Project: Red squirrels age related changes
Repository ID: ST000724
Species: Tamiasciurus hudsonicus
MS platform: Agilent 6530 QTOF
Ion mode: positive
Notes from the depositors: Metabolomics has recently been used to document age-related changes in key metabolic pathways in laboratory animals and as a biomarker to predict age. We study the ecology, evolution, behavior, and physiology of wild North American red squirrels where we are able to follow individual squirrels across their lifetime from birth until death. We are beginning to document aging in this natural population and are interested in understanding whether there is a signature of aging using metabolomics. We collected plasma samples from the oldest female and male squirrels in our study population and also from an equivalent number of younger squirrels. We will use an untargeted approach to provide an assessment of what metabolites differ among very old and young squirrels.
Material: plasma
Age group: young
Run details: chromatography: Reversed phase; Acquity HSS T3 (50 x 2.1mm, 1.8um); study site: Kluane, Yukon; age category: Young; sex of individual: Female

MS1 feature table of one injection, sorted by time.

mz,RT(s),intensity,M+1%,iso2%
289.632,1327,1.0e4,39,-
604.292,1327,7.4e3,-,-
287.132,1327,5.3e3,-,-
610.314,1327,4.3e3,-,-
428.771,1327,4.1e3,-,-
271.659,1327,3.4e3,57,-
534.354,1327,2.5e3,-,-
801.986,1327,1.4e4,87,-
807.965,1327,1.4e4,85,-
806.964,1327,7.5e3,70,-
547.801,1327,7.2e3,-,-
559.299,1327,5.8e3,40,-
806.463,1327,4.4e3,-,-
540.816,1327,4.3e3,69,-
429.780,1327,4.3e3,-,-
623.440,1327,3.2e3,48,-
818.961,1327,3.0e3,82,-
558.794,1327,2.6e3,-,-
811.980,1328,5.8e3,22,69
820.465,1328,4.1e3,-,-
810.977,1328,1.2e4,88,-
547.339,1329,9.8e3,-,-
819.963,1329,5.0e3,-,-
265.252,1329,4.2e3,-,-
822.976,1329,4.2e3,99,-
560.298,1330,7.7e3,60,-
556.441,1330,6.0e3,35,-
563.312,1330,5.2e3,62,-
561.798,1330,2.9e3,-,-
590.322,1330,8.6e3,38,-
955.579,1330,4.6e3,52,-
530.791,1330,4.2e3,-,-
540.810,1330,2.5e3,-,-
605.423,1331,8.0e3,42,-
979.576,1331,5.1e3,65,-
600.465,1331,3.0e3,40,-
399.219,1331,1.0e4,25,-
995.617,1331,1.0e4,55,-
786.977,1331,1.0e4,84,-
377.236,1331,9.2e3,-,-
184.073,1331,6.9e3,-,-
765.965,1331,6.0e3,44,-
506.301,1331,5.3e3,-,-
258.624,1331,3.7e3,-,-
649.450,1331,3.6e3,43,-
790.978,1331,3.2e3,-,-
270.624,1331,3.0e3,-,-
536.300,1332,9.7e3,62,-
774.977,1332,9.2e3,90,-
777.976,1332,8.7e3,-,-
534.347,1332,7.2e3,-,-
525.291,1332,6.8e3,-,-
276.635,1332,6.3e3,35,-
766.476,1332,6.0e3,-,-
535.309,1332,5.7e3,-,-
762.977,1332,5.7e3,68,-
240.100,1332,4.9e3,-,-
275.634,1332,4.9e3,-,-
795.965,1332,4.2e3,70,-
524.802,1332,4.1e3,-,-
783.966,1332,3.8e3,71,-
277.634,1332,3.3e3,-,-
534.800,1332,3.3e3,-,-
417.779,1332,2.9e3,-,-
298.147,1332,2.8e3,-,-
297.148,1332,6.6e3,-,-
970.635,1332,4.1e3,87,-
494.321,1332,2.9e3,-,-
454.294,1333,1.6e4,-,-
868.567,1333,8.9e3,51,-
375.250,1333,3.4e3,-,-
464.299,1333,3.1e3,-,-
556.330,1333,2.7e3,-,-
373.236,1333,1.5e4,28,-
463.306,1333,7.2e3,-,-
455.291,1333,6.0e3,-,-
273.647,1333,5.2e3,32,-
892.565,1333,5.0e3,54,-
894.578,1333,4.1e3,47,-
533.317,1333,3.6e3,-,-
475.761,1333,3.5e3,-,-
463.761,1333,3.4e3,-,-
576.277,1333,3.4e3,-,-
507.330,1334,1.2e4,-,-
399.241,1334,1.1e4,-,-
807.440,1334,1.0e4,51,-
480.342,1334,8.8e3,34,20
324.258,1334,5.1e3,-,-
216.094,1334,4.3e3,-,-
408.757,1334,3.7e3,-,-
361.160,1334,2.7e3,-,-
353.177,1334,5.2e3,-,-
297.240,1334,4.9e3,-,-
333.250,1334,3.8e3,-,-
600.281,1334,3.6e3,-,-
145.955,1335,1.2e4,-,-
292.655,1335,1.1e4,38,-
99.969,1335,1.0e4,-,-
882.581,1335,4.4e3,64,-
126.986,1335,3.8e3,-,-
